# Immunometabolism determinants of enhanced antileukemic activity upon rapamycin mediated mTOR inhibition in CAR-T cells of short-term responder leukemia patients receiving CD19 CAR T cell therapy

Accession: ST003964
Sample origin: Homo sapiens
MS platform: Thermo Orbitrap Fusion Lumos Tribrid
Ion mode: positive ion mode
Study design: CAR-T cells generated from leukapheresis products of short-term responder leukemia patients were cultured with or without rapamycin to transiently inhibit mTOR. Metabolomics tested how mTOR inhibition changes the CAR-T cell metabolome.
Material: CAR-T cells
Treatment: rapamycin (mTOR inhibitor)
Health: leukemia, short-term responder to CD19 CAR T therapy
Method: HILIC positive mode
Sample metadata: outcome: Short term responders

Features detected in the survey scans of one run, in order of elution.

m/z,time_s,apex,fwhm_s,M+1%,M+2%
124.0869,705,5.2e5,10,-,-
142.9481,705,4.2e5,33,-,-
122.0812,705,2.9e5,12,-,-
258.9802,705,2.7e5,38,-,-
80.1310,705,1.6e5,15,-,-
241.0234,705,1.2e5,25,-,-
130.1590,706,3.9e5,3,-,-
125.1073,707,6.8e5,8,-,-
84.0443,708,4.0e5,2,-,-
81.0447,708,4.7e5,5,-,-
131.0531,709,4.7e5,2,-,-
362.0951,709,3.9e5,5,-,-
122.0964,709,2.2e5,241,-,-
338.0508,709,2.0e5,5,-,-
494.1008,709,2.0e5,6,-,-
356.0781,710,3.8e5,5,-,-
374.0508,710,1.1e5,4,-,-
430.1614,710,1.1e5,6,-,-
184.0734,710,6.3e5,4,-,-
226.0841,710,5.1e5,5,-,-
408.6438,710,3.4e5,3,34,-
277.0837,710,3.4e5,4,-,-
492.6685,710,2.8e5,4,37,-
259.1072,710,2.6e5,4,-,-
124.9997,710,2.1e5,4,-,-
221.5669,710,2.0e5,4,-,-
405.6349,710,2.0e5,3,-,-
248.0660,710,1.8e5,4,-,-
445.1347,710,1.7e5,3,-,-
380.0173,710,1.5e5,6,-,-
489.6604,710,1.4e5,3,-,-
316.1634,710,1.3e5,3,-,-
595.1538,710,1.2e5,4,-,-
86.0964,711,3.4e5,63,-,-
460.0989,711,1.5e5,5,-,-
468.6231,711,1.5e5,3,-,-
532.1689,711,1.3e5,2,-,-
400.0508,711,3.5e5,6,-,-
442.1260,711,3.4e5,5,-,-
151.0478,711,2.4e5,8,-,-
616.1940,711,2.1e5,4,-,-
426.1615,711,1.9e5,3,-,-
359.1245,711,1.3e5,11,-,-
98.9841,711,1.2e5,6,-,-
102.1277,712,7.2e5,4,-,-
361.1090,712,1.5e5,4,-,-
263.0173,712,1.4e5,8,-,-
83.0604,712,1.2e6,6,-,-
101.0709,712,3.8e5,8,-,-
148.0734,712,2.2e5,6,-,-
527.1419,712,2.1e5,4,-,-
152.0318,712,2.0e5,7,-,-
315.1277,712,1.9e5,5,-,-
166.0532,712,1.8e5,10,-,-
118.1226,713,1.4e6,5,-,-
337.1094,713,4.2e5,5,-,-
331.0925,713,4.0e5,5,-,-
245.0446,713,2.7e5,8,-,-
371.0469,713,2.2e5,5,-,-
349.0651,713,1.6e5,5,-,-
147.0711,713,1.6e5,5,-,-
80.1310,713,1.4e5,5,-,-
207.0142,713,1.3e5,7,-,-
178.0711,713,1.1e5,16,-,-
359.0914,714,9.1e5,5,12,-
130.1590,714,3.7e5,9,-,-
106.0498,714,3.3e5,2,-,-
353.0744,714,3.1e5,5,-,-
226.0500,714,2.5e5,9,-,-
267.0264,714,2.3e5,9,-,-
146.9804,714,1.2e6,8,-,-
310.9992,714,2.2e5,6,-,-
405.0491,714,1.3e5,5,-,-
318.0649,715,1.5e5,4,-,-
83.0604,715,1.3e6,3,-,-
122.0812,715,3.2e5,9,-,-
273.0431,715,1.4e5,10,-,-
263.0613,716,1.2e5,5,-,-
383.1158,717,7.1e5,3,15,-
106.0499,717,5.7e5,4,-,-
150.0138,717,3.4e5,6,-,-
162.9070,717,1.3e5,7,-,-
279.0388,717,2.3e5,4,-,-
255.1010,718,6.6e5,5,9,-
277.0829,718,3.6e5,5,-,-
299.0649,718,1.2e5,5,-,-
106.0503,718,4.3e5,2,-,-
87.0553,718,2.4e5,2,-,-
158.1540,719,1.3e5,125,-,-
81.0447,720,4.6e5,10,-,-
104.9923,720,1.2e6,6,-,-
253.0109,720,2.3e5,10,-,-
296.9837,720,1.5e5,11,-,-
303.0614,720,1.3e5,8,-,-
87.0553,721,4.2e5,7,-,-
331.0602,721,2.6e5,8,-,-
231.0290,721,2.4e5,10,-,-
116.0342,721,2.3e5,8,-,-
365.1054,721,1.5e5,8,-,-
249.0016,721,1.4e5,10,-,-
